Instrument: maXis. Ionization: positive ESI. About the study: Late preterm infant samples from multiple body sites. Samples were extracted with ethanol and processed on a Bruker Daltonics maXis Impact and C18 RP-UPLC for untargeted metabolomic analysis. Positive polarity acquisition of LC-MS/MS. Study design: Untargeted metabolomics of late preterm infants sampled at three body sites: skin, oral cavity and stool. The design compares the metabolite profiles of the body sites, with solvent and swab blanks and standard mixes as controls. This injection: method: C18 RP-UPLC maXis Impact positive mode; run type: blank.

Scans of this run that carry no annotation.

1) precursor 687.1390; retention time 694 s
687.1393	100
467.3076	7
409.2703	6
505.3351	6
389.2529	5
438.2864	5
679.4651	5
525.3507	4
447.2889	4
313.2024	4
117.0902	4
380.2465	4
371.2451	4
525.8503	4
621.4067	3
563.3746	3
115.9649	3
438.7905	3
622.4267	3
496.3175	3
554.3772	3

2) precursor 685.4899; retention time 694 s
157.1046	100
380.2510	94
409.2680	85
380.7478	80
621.4086	80
496.8315	78
186.1252	75
467.8137	72
525.8558	67
447.2867	65
389.2506	65
438.2898	59
233.1801	57
371.2424	56
117.0881	55
337.1116	53
458.3005	53
467.3054	52
438.7979	51
505.3333	50
322.1999	46
338.1053	45

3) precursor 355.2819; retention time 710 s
355.2828	100
103.0759	8
105.0356	5

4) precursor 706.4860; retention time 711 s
365.1356	100
706.4844	67
366.1386	22
467.3121	7
389.2536	7
505.3335	6
679.4671	5
447.2917	5
438.2901	5
496.3342	5
622.4341	4
331.2095	4
186.1239	3
506.3399	3
438.8008	3
525.3476	3
621.4192	3
497.3373	3
563.3789	3

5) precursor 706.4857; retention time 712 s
365.1355	100
706.4845	99
366.1401	16
186.1252	7
583.3959	7
496.3315	6
438.2875	5
505.3300	5
679.4616	4
621.4154	4
389.2522	4
554.3775	4
367.1430	4
157.1210	4
117.0912	3
87.0448	3
563.3759	3
467.8056	3
467.3072	3
641.9320	3
447.2953	3

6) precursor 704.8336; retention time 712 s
365.1365	100
366.1393	14
409.2689	9
438.2850	6
117.0922	5
365.0934	5
215.1477	5
331.2127	5
467.2969	4
561.3533	4
389.2492	4
342.2164	4
447.2915	4
496.3316	4
157.1023	4
438.7827	4
408.2535	4
313.2033	3
467.8154	3

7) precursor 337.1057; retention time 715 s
337.1069	100
335.1879	8
335.2195	3

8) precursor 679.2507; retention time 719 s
365.1369	100
337.1056	53
366.1399	19
338.1065	8
365.0594	2

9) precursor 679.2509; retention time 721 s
365.1367	100
337.1061	47
366.1402	24
338.1066	10
365.0755	3
367.1384	2
337.0506	2

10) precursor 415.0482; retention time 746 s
149.0607	100
105.0340	32
283.0260	25
239.0018	23
212.9857	13
150.9842	10
150.0641	10
195.0104	9
168.9952	6
284.0309	5
265.0168	5
230.9943	5
177.0017	4
257.0129	4
194.9735	3
106.0362	3
240.0054	3
220.9904	3
415.0496	2
